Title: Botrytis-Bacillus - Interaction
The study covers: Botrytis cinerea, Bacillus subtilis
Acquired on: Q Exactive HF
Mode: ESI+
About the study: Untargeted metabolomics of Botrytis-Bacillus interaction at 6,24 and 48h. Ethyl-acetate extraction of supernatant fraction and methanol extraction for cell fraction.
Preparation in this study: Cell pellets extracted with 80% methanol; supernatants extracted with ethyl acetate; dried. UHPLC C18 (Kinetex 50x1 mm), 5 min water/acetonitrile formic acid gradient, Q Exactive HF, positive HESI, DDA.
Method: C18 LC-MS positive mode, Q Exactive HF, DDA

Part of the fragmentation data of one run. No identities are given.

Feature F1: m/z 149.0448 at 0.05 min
91.0579 100
149.0445 54
93.0371 49
121.0287 40
75.0267 29
73.0472 29
115.9700 29
65.0390 13
133.0137 11
138.9856 9
143.9276 9
121.0381 9
116.9662 9
91.9361 7

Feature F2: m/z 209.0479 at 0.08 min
203.9382 100
209.0479 21
143.9641 18
185.9272 15
165.1247 12
115.9699 11

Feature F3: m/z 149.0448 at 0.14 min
91.0578 100
149.0441 47
73.0474 41
93.0374 39
121.0285 29
75.0267 23
115.9699 19
65.0391 11
121.0387 10
116.9668 8
131.0325 8
138.9864 8
110.9177 7

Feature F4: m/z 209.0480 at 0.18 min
203.9387 100
143.9655 23
115.9700 15
104.1020 13

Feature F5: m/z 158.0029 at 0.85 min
125.0026 100
97.0080 36
106.9922 21
86.0969 14
78.9975 8
72.0812 5
113.0600 5
130.0654 4
148.0182 4
69.0702 3

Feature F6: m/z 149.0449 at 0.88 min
91.0578 100
149.0446 59
93.0374 51
73.0471 44
121.0287 44
115.9701 25
75.0266 19
65.0390 12
121.0385 11
79.9491 11
121.0643 10
138.9865 10
51.0540 9
108.8882 9

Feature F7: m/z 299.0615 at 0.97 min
299.0616 100
217.8253 31
283.0293 21
285.0272 10
266.9987 9
91.0576 7
281.0505 5
281.1251 3
268.9971 3
71.8771 3
114.1447 3
64.9769 3
139.9019 3

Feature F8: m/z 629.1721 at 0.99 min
359.0717 100
369.0552 30
601.1814 27
341.0617 27
272.0028 8
450.8932 6
149.1283 6

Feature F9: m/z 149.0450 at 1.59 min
91.0582 100
149.0443 62
93.0375 57
73.0473 41
121.0289 37
75.0268 30
115.9704 27
131.0688 17
79.9492 10
107.0693 10
65.0392 10

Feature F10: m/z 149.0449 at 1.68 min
91.0579 100
93.0373 48
149.0443 45
121.0288 44
73.0473 34
115.9699 21
75.0266 16
138.9866 12
65.0390 11
121.0387 11
61.9231 9

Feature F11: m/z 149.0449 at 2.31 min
91.0579 100
149.0442 60
93.0375 54
73.0472 45
121.0285 36
75.0266 28
115.9706 16
81.9519 11

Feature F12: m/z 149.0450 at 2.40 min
91.0579 100
149.0446 47
93.0369 43
73.0472 41
121.0287 37
75.0267 26
115.9705 24
138.9859 14
121.0386 11
55.9830 10

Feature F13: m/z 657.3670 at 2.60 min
657.3672 100
221.2674 11
70.0657 10
73.0390 4
649.8956 3
272.9948 3
341.8017 3
393.2130 3
107.0608 3

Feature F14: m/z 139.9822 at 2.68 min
116.9662 100
139.9821 56
80.9455 25
98.9560 7

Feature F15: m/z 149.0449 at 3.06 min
91.0579 100
149.0447 42
93.0368 37
73.0474 35
121.0286 34
75.0266 23
93.0709 13
115.9698 12
124.8483 10
52.0731 10
93.0782 9

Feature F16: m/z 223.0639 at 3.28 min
218.0357 100
223.0630 52
91.0578 37
218.0091 25
207.0318 18
79.0549 16
57.0708 14
80.1065 12

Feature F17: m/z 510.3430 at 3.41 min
74.0971 100
70.0658 30
182.1815 6
149.9899 5

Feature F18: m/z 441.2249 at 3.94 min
441.2242 100
303.3376 14
121.0650 11
70.0656 9
136.0768 6
120.0332 4
101.9630 4

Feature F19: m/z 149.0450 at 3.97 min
91.0579 100
149.0439 82
121.0292 74
73.0473 60
93.0368 51
75.0267 37
93.0702 20
97.8696 15

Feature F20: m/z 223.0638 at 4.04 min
217.7862 100
223.0635 59
91.0577 55
217.7589 55
207.0319 26
209.0114 22
195.1151 16
73.0475 15
219.2099 15
105.0168 13

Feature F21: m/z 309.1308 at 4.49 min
309.1301 100
218.1530 22
218.1799 21
303.3262 8
228.1297 5

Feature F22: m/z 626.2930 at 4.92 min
407.2186 100
242.0636 23
70.0657 10
136.0753 7
115.0866 4
213.0877 4
303.3240 4
474.9098 4
57.0596 3

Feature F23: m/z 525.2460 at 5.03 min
407.2187 100
363.1920 17
70.0656 10
303.3323 5
142.0863 4
105.0705 4
135.1432 3
182.1155 3

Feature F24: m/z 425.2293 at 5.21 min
425.2296 100
220.1492 15
259.0945 13
220.1238 6
303.3378 5

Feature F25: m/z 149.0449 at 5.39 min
105.0337 100
91.0578 77
121.0284 58
93.0367 43
73.0473 39
149.0446 36
75.0267 19
121.0384 19
65.0391 16
104.8458 11
65.9663 9

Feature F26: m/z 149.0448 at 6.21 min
91.0573 100
121.0284 100
149.0447 75
93.0366 48
87.0792 45
87.0728 44

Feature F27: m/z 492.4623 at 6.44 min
74.0970 100
218.8349 17
218.8077 15
161.8952 5
394.9240 4
57.0704 4
72.9535 4

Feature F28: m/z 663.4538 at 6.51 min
495.2656 100
439.2030 68
383.1403 55
327.0778 40
551.3279 35
57.0706 26
607.3878 9
219.7647 4
55.0280 4

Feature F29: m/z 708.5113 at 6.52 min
495.2663 100
439.2032 54
551.3286 53
383.1407 37
607.3920 30
327.0778 19
57.0706 18
303.3237 7
663.4482 6
55.0282 4

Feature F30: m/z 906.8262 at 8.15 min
226.9513 100
158.9640 51
90.9771 51
362.9256 21
218.2687 12
430.9153 7
294.9381 5

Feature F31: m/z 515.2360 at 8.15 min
198.9742 100
423.1879 81
515.2353 19
124.9375 7
216.9854 4

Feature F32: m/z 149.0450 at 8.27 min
91.0580 100
121.0285 45
149.0451 43
73.0473 31
93.0372 29
65.0391 27
116.9721 20
75.0267 19
145.8856 15

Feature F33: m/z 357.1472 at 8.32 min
357.1471 100
219.7067 15
219.6755 11
67.8843 6
51.6643 5
73.3863 5
185.8420 5
51.2555 5
56.2372 5
176.5746 5
51.6413 5

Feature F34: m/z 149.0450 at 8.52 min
91.0579 100
121.0284 51
149.0446 49
93.0365 47
75.0268 28
113.9635 27
73.0474 27
115.9696 27
131.9740 24
72.9377 22
143.9272 18
65.0391 17
120.0476 15
79.9486 14
142.1066 13

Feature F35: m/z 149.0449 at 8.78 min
91.0579 100
93.0372 50
121.0289 47
149.0449 39
73.0474 35
115.9703 31
75.0265 23
107.9062 22
138.9862 16
143.9271 15
131.0318 12
121.0380 11
79.9497 10

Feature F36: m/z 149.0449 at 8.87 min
91.0579 100
149.0444 62
93.0370 47
73.0474 41
121.0285 40
115.9701 35
107.9061 32
75.0268 31
143.9273 20
121.0388 15
93.0707 13
97.9590 11
53.8922 10

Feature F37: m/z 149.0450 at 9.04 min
91.0578 100
93.0373 61
149.0445 48
73.0474 43
121.0288 43
75.0267 26
115.9702 25
107.9062 19
138.9863 17
116.9662 15
143.9272 10

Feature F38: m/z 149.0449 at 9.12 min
91.0579 100
93.0373 57
149.0449 56
121.0285 50
73.0473 43
115.9701 36
75.0268 34
107.9065 24
138.9865 22
121.0388 21
65.0392 17
143.9775 12
116.9669 11
57.0429 11
67.8990 11

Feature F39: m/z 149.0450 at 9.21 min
91.0579 100
93.0373 53
149.0443 48
121.0288 45
73.0474 43
115.9702 34
75.0267 25
138.9859 15
116.9664 15
65.0391 14
143.9266 13
107.9062 12
79.9491 10
80.9455 10
96.9469 9
90.8926 9
50.0800 8
116.0530 8
65.0555 8

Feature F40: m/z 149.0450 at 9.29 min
91.0579 100
149.0445 59
121.0288 51
93.0373 49
73.0473 37
75.0269 29
115.9700 25
65.0393 15
107.9063 10
138.9865 10

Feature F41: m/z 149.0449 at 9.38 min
91.0579 100
121.0288 53
93.0375 47
149.0448 42
75.0268 30
73.0473 26
121.0383 14
115.9701 13
65.0394 12
138.9859 11
143.9763 10

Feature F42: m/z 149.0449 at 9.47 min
91.0578 100
149.0446 66
93.0374 44
73.0473 38
121.0285 36
75.0266 31
115.9703 24
138.9864 16
121.0389 13
107.9062 13
80.9456 11
56.9669 9
113.8421 9

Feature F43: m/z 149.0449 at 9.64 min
91.0579 100
121.0286 49
93.0372 49
149.0444 47
73.0475 42
75.0266 28
115.9704 22
121.0395 15
121.0652 10
73.9941 9
138.9859 9
142.1272 8

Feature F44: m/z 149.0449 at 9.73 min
91.0577 100
149.0446 51
73.0474 40
121.0287 34
75.0268 31
93.0369 30
115.9700 15
116.9662 13
138.9857 11
65.0393 9
121.0391 8
88.0760 8
70.0521 7
133.0147 7

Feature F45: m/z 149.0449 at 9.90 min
91.0580 100
149.0449 59
93.0374 50
73.0474 50
121.0291 39
75.0267 28
115.9703 21
65.0394 15
116.9661 11
138.9856 10
121.0379 9
72.9848 9
85.8852 8
123.0083 8

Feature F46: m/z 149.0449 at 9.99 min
91.0579 100
149.0446 51
93.0372 50
73.0474 43
121.0285 32
115.9701 28
75.0267 19
116.9661 15
138.9861 15
121.0385 14
65.0392 14
83.0137 8
52.9745 8
